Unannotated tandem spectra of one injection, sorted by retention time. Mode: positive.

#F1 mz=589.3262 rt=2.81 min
[59.0630] 34 / [419.1817] 3 / [553.2548] 100 / [589.3260] 99.

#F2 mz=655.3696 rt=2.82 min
[526.1829] 5 / [581.2419] 5 / [582.2462] 31 / [589.3273] 3 / [637.3036] 2 / [638.3075] 100.

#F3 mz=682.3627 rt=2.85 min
[579.4963] 2 / [581.2422] 8 / [637.3029] 15 / [659.2860] 95 / [682.3615] 100.

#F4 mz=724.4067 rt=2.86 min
[88.1133] 11 / [525.1765] 2 / [581.2386] 10 / [637.3038] 19 / [659.2852] 36 / [682.3615] 100 / [724.4078] 46.

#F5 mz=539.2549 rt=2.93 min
[133.0647] 2 / [159.0791] 8 / [184.0728] 17 / [235.1459] 3 / [237.1645] 2 / [247.2417] 2 / [263.1271] 9 / [282.2818] 6 / [307.1151] 4 / [364.3360] 3 / [397.1943] 8 / [411.1789] 7 / [483.1918] 3 / [520.3729] 3 / [531.2712] 100 / [539.2553] 10.

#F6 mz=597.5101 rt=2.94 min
[59.0626] 3 / [119.0855] 4 / [133.0652] 3 / [263.1274] 9 / [307.1183] 3 / [397.2005] 10 / [411.1798] 5 / [531.2728] 100 / [538.3839] 5 / [539.3950] 3 / [569.2297] 4 / [576.3282] 29.

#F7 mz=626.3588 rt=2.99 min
[88.1129] 5 / [167.0705] 2 / [268.2991] 2 / [406.3123] 1 / [433.3669] 10 / [516.2758] 3 / [591.4903] 1 / [609.3978] 11 / [609.5080] 1 / [626.3588] 100.

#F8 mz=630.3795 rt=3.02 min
[119.0850] 10 / [133.0640] 3 / [173.1150] 3 / [189.1112] 3 / [245.2260] 12 / [263.2354] 27 / [279.2323] 3 / [281.2476] 45 / [299.2567] 72 / [317.2676] 67 / [371.0994] 6 / [417.3726] 5 / [419.3854] 4 / [437.3890] 3 / [531.2747] 16 / [553.2535] 100 / [554.1776] 3 / [554.2569] 55 / [557.3898] 5 / [561.4850] 26 / [579.4953] 58 / [589.3276] 52 / [597.5070] 31 / [610.4404] 5 / [614.4389] 4 / [614.4737] 7 / [614.5321] 20 / [630.3768] 22.

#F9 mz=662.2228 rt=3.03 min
[120.0555] 3 / [132.1125] 4 / [245.2287] 6 / [263.2365] 11 / [281.2469] 14 / [299.2567] 24 / [317.2676] 22 / [317.2913] 3 / [344.3062] 7 / [397.1963] 3 / [417.3756] 3 / [531.2679] 15 / [552.2499] 8 / [553.2521] 53 / [554.2571] 29 / [561.4887] 9 / [579.4974] 28 / [589.3261] 30 / [597.5098] 20 / [610.4226] 6 / [614.4422] 3 / [614.5105] 4 / [614.5303] 6 / [630.2427] 5 / [630.3759] 26 / [630.4150] 6 / [630.4739] 4 / [662.2213] 100.

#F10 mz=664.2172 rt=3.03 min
[184.0722] 7 / [263.2355] 2 / [281.2461] 4 / [299.2592] 7 / [317.2676] 7 / [344.3081] 11 / [346.3042] 2 / [397.2006] 2 / [442.2885] 3 / [531.2668] 6 / [552.2501] 11 / [553.2560] 17 / [554.2554] 13 / [561.4916] 4 / [579.4976] 8 / [589.3266] 9 / [597.5049] 7 / [614.5317] 3 / [630.2377] 3 / [630.3749] 8 / [630.3990] 3 / [662.2206] 80 / [662.3945] 5 / [664.2183] 100.

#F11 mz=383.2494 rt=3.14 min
[253.2511] 19 / [271.2619] 5 / [313.3100] 3 / [323.2244] 4 / [327.2879] 100 / [329.2411] 9 / [341.2352] 31 / [345.2982] 58 / [359.2454] 16 / [362.3245] 9 / [383.2513] 11.

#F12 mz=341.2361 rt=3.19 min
[59.0629] 6 / [153.0672] 6 / [271.2628] 18 / [302.3046] 18 / [302.3252] 4 / [323.2203] 2 / [327.0712] 22 / [327.2882] 100 / [327.3105] 3 / [341.2346] 75.

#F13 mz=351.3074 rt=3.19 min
[99.0622] 2 / [152.0599] 1 / [238.0191] 1 / [251.0415] 1 / [277.2717] 1 / [302.3038] 4 / [323.3028] 1 / [327.0748] 3 / [327.2876] 23 / [333.2891] 1 / [341.0979] 6 / [341.2376] 15 / [341.2977] 2 / [351.3070] 100.

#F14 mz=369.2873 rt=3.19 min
[327.0754] 4 / [327.2882] 16 / [333.2924] 2 / [341.2330] 7 / [351.3071] 100 / [359.2439] 4 / [369.2871] 33.

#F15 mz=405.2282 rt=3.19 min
[302.3044] 3 / [327.2854] 13 / [327.3151] 2 / [333.2959] 3 / [341.0983] 3 / [341.2344] 5 / [351.2102] 2 / [351.3060] 100 / [369.2847] 49 / [383.2871] 3 / [401.2859] 4.

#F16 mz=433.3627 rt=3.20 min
[277.2635] 4 / [302.3117] 4 / [327.0887] 3 / [327.2885] 14 / [327.3107] 2 / [341.2359] 7 / [351.3057] 100 / [369.1889] 2 / [369.2864] 62 / [383.2827] 5 / [401.2889] 7 / [405.3154] 3 / [424.3156] 2 / [433.3597] 8.

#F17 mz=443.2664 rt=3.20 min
[302.3071] 2 / [323.1962] 2 / [323.2202] 6 / [327.2174] 7 / [327.2878] 17 / [341.2354] 43 / [345.2256] 8 / [345.2492] 3 / [351.3068] 100 / [359.2458] 27 / [369.2875] 52 / [373.2830] 3 / [383.2483] 7 / [383.2856] 14 / [401.2526] 6 / [401.2940] 6 / [405.2435] 4 / [405.3737] 2 / [423.2426] 3 / [433.2693] 2 / [433.3616] 9 / [443.2670] 14.

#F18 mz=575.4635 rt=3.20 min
[277.2691] 4 / [323.2290] 5 / [327.2199] 14 / [327.2891] 19 / [341.2358] 64 / [345.2264] 12 / [351.3066] 100 / [359.2466] 47 / [369.2859] 65 / [373.2772] 6 / [377.2590] 5 / [383.2468] 9 / [383.2635] 3 / [383.2832] 13 / [387.2767] 7 / [401.2490] 4 / [401.2903] 20 / [405.2132] 4 / [405.3824] 4 / [415.3473] 3 / [433.3709] 14 / [443.2037] 3 / [443.2132] 3 / [443.2641] 15 / [443.3033] 5 / [443.3360] 19 / [558.4641] 5 / [575.4585] 26.

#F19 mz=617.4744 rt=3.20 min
[327.2200] 14 / [327.2872] 14 / [341.2352] 52 / [345.2305] 11 / [351.3050] 100 / [359.2427] 36 / [364.2567] 4 / [369.2879] 57 / [383.2433] 9 / [383.2806] 30 / [401.2552] 5 / [401.2908] 9 / [401.3050] 7 / [405.3044] 5 / [405.3723] 4 / [410.3103] 5 / [411.3616] 6 / [424.3074] 4 / [433.3676] 10 / [443.2648] 15 / [443.2882] 10 / [443.3368] 33 / [444.3707] 4 / [575.3157] 6 / [575.4169] 5 / [575.4564] 45 / [599.4442] 6 / [617.4708] 58.

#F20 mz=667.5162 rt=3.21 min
[309.2110] 6 / [323.2220] 7 / [327.2195] 24 / [327.2870] 14 / [337.2381] 11 / [341.2360] 57 / [345.2321] 13 / [351.3067] 67 / [359.2470] 39 / [369.2877] 44 / [382.2723] 5 / [383.2447] 13 / [383.2822] 28 / [401.2467] 4 / [401.2943] 11 / [415.3602] 5 / [433.3691] 9 / [443.2655] 22 / [443.3375] 28 / [557.4468] 5 / [575.4414] 4 / [575.4621] 20 / [575.5015] 7 / [607.4963] 37 / [617.1723] 13 / [617.3372] 5 / [617.4711] 83 / [667.5153] 100.

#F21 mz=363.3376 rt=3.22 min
[57.0733] 23 / [58.0755] 7 / [71.0870] 7 / [71.0978] 5 / [72.0916] 4 / [81.0677] 3 / [83.0946] 2 / [85.1014] 5 / [95.0848] 2 / [97.1008] 3 / [109.1005] 4 / [123.1169] 5 / [124.1183] 5 / [137.1302] 2 / [138.1323] 5 / [236.2393] 2 / [253.2544] 5 / [254.2554] 27 / [254.2856] 3 / [271.2632] 5 / [272.2627] 5 / [327.2892] 14 / [328.2916] 100 / [346.3023] 71 / [350.3048] 27.

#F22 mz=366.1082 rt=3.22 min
[137.1335] 2 / [138.1336] 2 / [253.2500] 7 / [254.2583] 26 / [272.2661] 8 / [327.2909] 4 / [328.2903] 100 / [346.3035] 54 / [350.3061] 22 / [363.0723] 3 / [363.1476] 5 / [363.2834] 2 / [363.2955] 2 / [363.3273] 10.

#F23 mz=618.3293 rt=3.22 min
[166.0179] 4 / [219.1713] 4 / [253.2522] 3 / [254.2551] 6 / [272.2654] 3 / [314.3143] 3 / [327.2930] 3 / [328.2925] 51 / [332.3225] 8 / [346.3015] 27 / [350.3044] 12 / [363.1664] 4 / [363.3303] 5 / [384.2049] 3 / [602.3554] 100 / [602.4813] 20 / [618.3282] 53.

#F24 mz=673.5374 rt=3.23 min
[166.0205] 3 / [219.1739] 5 / [254.2545] 5 / [272.2682] 2 / [314.3090] 3 / [315.2232] 2 / [328.2917] 50 / [329.2417] 78 / [346.3020] 25 / [350.3047] 11 / [363.3289] 5 / [367.2817] 12 / [384.1935] 2 / [389.2715] 2 / [602.3535] 100 / [602.4199] 2 / [602.4796] 13 / [602.5040] 4 / [618.3303] 76 / [618.4790] 18 / [631.5032] 3 / [673.5291] 39.

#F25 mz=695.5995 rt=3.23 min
[328.2909] 13 / [329.2407] 45 / [346.3013] 5 / [350.3046] 5 / [351.3068] 100 / [367.2811] 7 / [602.3555] 29 / [602.4825] 6 / [618.3284] 24 / [618.4717] 6 / [673.5312] 24 / [695.5975] 22.

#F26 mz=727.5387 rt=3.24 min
[327.2202] 8 / [328.2902] 5 / [329.2424] 17 / [341.2356] 9 / [345.2309] 6 / [346.3008] 2 / [350.3042] 3 / [351.3072] 89 / [359.2465] 5 / [367.2827] 3 / [383.2486] 8 / [443.2656] 21 / [602.3542] 15 / [602.4775] 3 / [607.4949] 17 / [618.3262] 12 / [618.4729] 4 / [635.4548] 2 / [667.5154] 100 / [673.5323] 15 / [695.3591] 6 / [695.5965] 20 / [727.5379] 12.

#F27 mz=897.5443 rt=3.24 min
[327.2190] 7 / [329.2411] 5 / [341.2350] 8 / [345.2296] 7 / [351.3068] 26 / [359.2440] 5 / [369.2654] 3 / [383.2486] 5 / [383.2822] 3 / [443.2661] 18 / [553.2542] 44 / [602.3582] 6 / [607.4940] 12 / [618.3268] 8 / [667.5140] 100 / [673.5319] 5 / [685.5295] 2 / [695.5947] 11 / [727.5533] 11 / [897.5514] 9.

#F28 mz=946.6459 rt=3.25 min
[351.3078] 7 / [367.2803] 5 / [443.2664] 6 / [553.2537] 38 / [602.3545] 100 / [607.4984] 4 / [618.3275] 3 / [667.5150] 41 / [695.5951] 2 / [727.5427] 3 / [897.5453] 10 / [946.6406] 9.

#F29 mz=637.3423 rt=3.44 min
[284.2369] 4 / [284.2931] 96 / [284.3313] 2 / [353.1889] 6 / [367.2813] 100 / [525.2142] 4 / [581.2723] 7 / [637.3347] 58.

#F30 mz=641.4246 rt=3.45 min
[165.0310] 3 / [219.1730] 53 / [284.2933] 62 / [297.1229] 4 / [353.1866] 12 / [367.2804] 82 / [393.0839] 2 / [448.3869] 2 / [525.2191] 3 / [581.2777] 20 / [624.4285] 2 / [637.3033] 57 / [637.3344] 100 / [637.4250] 5 / [637.5482] 7 / [641.4262] 24.

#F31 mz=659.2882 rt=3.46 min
[219.1735] 20 / [284.2932] 10 / [353.1863] 2 / [367.2812] 16 / [367.3233] 1 / [393.0817] 1 / [413.2599] 1 / [581.2356] 1 / [581.2760] 3 / [635.2839] 1 / [637.3000] 13 / [637.3341] 26 / [637.4235] 2 / [637.5455] 2 / [641.3542] 1 / [641.4266] 13 / [641.5032] 1 / [641.5493] 1 / [657.2070] 1 / [659.2939] 100.

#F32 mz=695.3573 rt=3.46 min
[59.0624] 8 / [219.1730] 3 / [284.2930] 2 / [367.2791] 5 / [637.3060] 7 / [637.3375] 11 / [641.4184] 4 / [659.2889] 100 / [677.2978] 5 / [695.3538] 67.

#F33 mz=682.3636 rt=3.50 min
[59.0620] 2 / [119.0836] 2 / [133.0629] 2 / [184.0719] 17 / [353.1884] 5 / [379.2738] 2 / [379.3672] 3 / [425.3212] 87 / [534.3814] 5 / [552.2247] 4 / [552.3969] 62 / [637.3361] 28 / [665.3433] 4 / [682.3690] 100.

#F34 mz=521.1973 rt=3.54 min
[149.0226] 8 / [167.0324] 3 / [191.0673] 3 / [209.0803] 4 / [279.1560] 9 / [301.1376] 6 / [307.1108] 3 / [363.1705] 7 / [391.2794] 36 / [413.2637] 100 / [419.2301] 6 / [436.3370] 19 / [436.3535] 8 / [475.2893] 6 / [478.3905] 27 / [492.3370] 4 / [492.4003] 12 / [521.1931] 81.

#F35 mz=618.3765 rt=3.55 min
[88.1130] 6 / [209.0820] 3 / [279.1572] 5 / [307.1117] 6 / [363.1728] 4 / [391.2828] 16 / [413.2636] 53 / [419.2308] 4 / [436.3405] 17 / [475.2940] 5 / [478.3859] 14 / [492.1507] 5 / [492.3221] 4 / [492.4040] 5 / [521.1938] 100 / [521.3460] 2 / [618.3707] 16.

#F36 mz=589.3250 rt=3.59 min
[59.0622] 48 / [133.0642] 10 / [149.0200] 5 / [150.0262] 4 / [151.0300] 5 / [193.0759] 3 / [209.0802] 5 / [210.0875] 3 / [211.0835] 3 / [235.1470] 5 / [243.0994] 3 / [263.1279] 3 / [281.1685] 4 / [307.1126] 5 / [341.3007] 4 / [342.0891] 3 / [348.3224] 5 / [393.2149] 4 / [393.2935] 25 / [393.3240] 3 / [397.1962] 13 / [411.1725] 3 / [411.1918] 7 / [531.2704] 100 / [531.3186] 7 / [531.3953] 3 / [531.4353] 11 / [589.3250] 69.

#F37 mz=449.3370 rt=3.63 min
[59.0625] 69 / [310.3096] 5 / [381.2963] 100 / [383.3297] 33 / [449.3350] 13.

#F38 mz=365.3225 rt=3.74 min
[267.2681] 3 / [298.3099] 100 / [341.0961] 6 / [341.3063] 13 / [359.3098] 6 / [365.3217] 18.

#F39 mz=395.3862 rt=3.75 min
[249.2567] 3 / [267.2668] 16 / [285.2771] 6 / [298.3083] 63 / [327.3232] 4 / [340.2320] 2 / [341.0936] 5 / [341.2194] 2 / [341.3035] 100 / [359.3141] 48 / [365.3210] 21 / [376.3376] 8.

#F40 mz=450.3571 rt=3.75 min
[59.0624] 9 / [267.2678] 3 / [298.3089] 18 / [301.1409] 6 / [341.3036] 30 / [359.3135] 14 / [365.3181] 6 / [376.3394] 3 / [413.2646] 100.

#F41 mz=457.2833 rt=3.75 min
[267.2693] 5 / [298.3098] 18 / [301.1371] 5 / [341.3036] 32 / [345.3352] 3 / [347.3123] 4 / [359.3121] 14 / [365.3199] 7 / [413.2650] 100 / [433.3835] 2 / [450.3489] 3 / [457.2825] 4.

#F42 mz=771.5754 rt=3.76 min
[267.2659] 3 / [279.2324] 6 / [298.3087] 9 / [301.1427] 3 / [341.2310] 4 / [341.3040] 20 / [347.3123] 3 / [359.2474] 3 / [359.3141] 12 / [365.3238] 7 / [381.2943] 3 / [383.2933] 3 / [413.2636] 100 / [450.3405] 3 / [457.2858] 4 / [531.2795] 5 / [559.4634] 7 / [576.3145] 2 / [576.4934] 6 / [771.5779] 7.

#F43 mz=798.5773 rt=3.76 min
[149.0222] 11 / [167.0315] 4 / [184.0721] 9 / [279.1573] 4 / [279.2341] 3 / [298.3088] 6 / [301.1378] 3 / [341.3031] 13 / [359.3133] 8 / [365.3230] 4 / [381.2987] 2 / [391.2817] 39 / [413.2643] 100 / [450.3488] 3 / [457.2824] 6 / [457.3510] 3 / [531.2709] 4 / [541.4547] 2 / [559.4653] 5 / [762.5461] 2 / [771.5118] 3 / [771.5654] 5 / [780.5497] 18.

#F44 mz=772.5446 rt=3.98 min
[184.0727] 60 / [223.0641] 10 / [225.0409] 2 / [279.2299] 4 / [285.0139] 3 / [297.0810] 4 / [299.0595] 7 / [303.0178] 6 / [355.0686] 25 / [359.0266] 7 / [371.1006] 55 / [373.0811] 8 / [413.2628] 33 / [414.2650] 6 / [415.1256] 8 / [429.0886] 5 / [436.3434] 2 / [445.1179] 12 / [489.1459] 2 / [559.4698] 14 / [576.4913] 11 / [593.1573] 4 / [614.4599] 12 / [628.1894] 27 / [656.2250] 29 / [656.4803] 3 / [754.5338] 100 / [772.5479] 96.

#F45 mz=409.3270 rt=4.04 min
[149.0224] 51 / [150.0263] 23 / [167.0330] 8 / [168.0372] 4 / [280.1598] 4 / [312.3252] 100 / [312.3591] 13 / [392.2868] 16 / [409.3272] 14.

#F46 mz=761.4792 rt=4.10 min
[179.1059] 5 / [184.0722] 5 / [219.1736] 100 / [256.2627] 6 / [326.3406] 47 / [688.3967] 2 / [743.5391] 9 / [744.4567] 6 / [761.4794] 77.

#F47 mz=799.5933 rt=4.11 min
[149.0224] 11 / [167.0331] 4 / [184.0723] 27 / [185.0756] 4 / [219.1738] 13 / [279.1583] 4 / [280.1620] 2 / [326.3403] 2 / [391.2825] 37 / [392.2861] 35 / [743.5401] 3 / [744.4555] 2 / [761.4807] 33 / [761.5786] 5 / [781.5536] 100.

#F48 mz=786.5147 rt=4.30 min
[59.0622] 5 / [184.0722] 10 / [750.4368] 55 / [755.5356] 13 / [768.5464] 5 / [773.5154] 100 / [786.5123] 42.

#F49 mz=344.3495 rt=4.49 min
[149.1327] 2 / [303.3031] 8 / [312.3242] 4 / [321.3135] 16 / [338.3404] 100 / [344.3481] 21.

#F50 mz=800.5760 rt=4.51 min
[184.0728] 37 / [756.5508] 100 / [774.5605] 43 / [782.5648] 54 / [800.5743] 23.

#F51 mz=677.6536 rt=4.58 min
[303.3036] 2 / [304.3070] 4 / [321.3142] 5 / [322.3176] 9 / [323.3204] 4 / [338.3410] 49 / [339.3448] 100 / [340.3483] 49.

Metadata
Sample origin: Homo sapiens
Material: plasma
Study: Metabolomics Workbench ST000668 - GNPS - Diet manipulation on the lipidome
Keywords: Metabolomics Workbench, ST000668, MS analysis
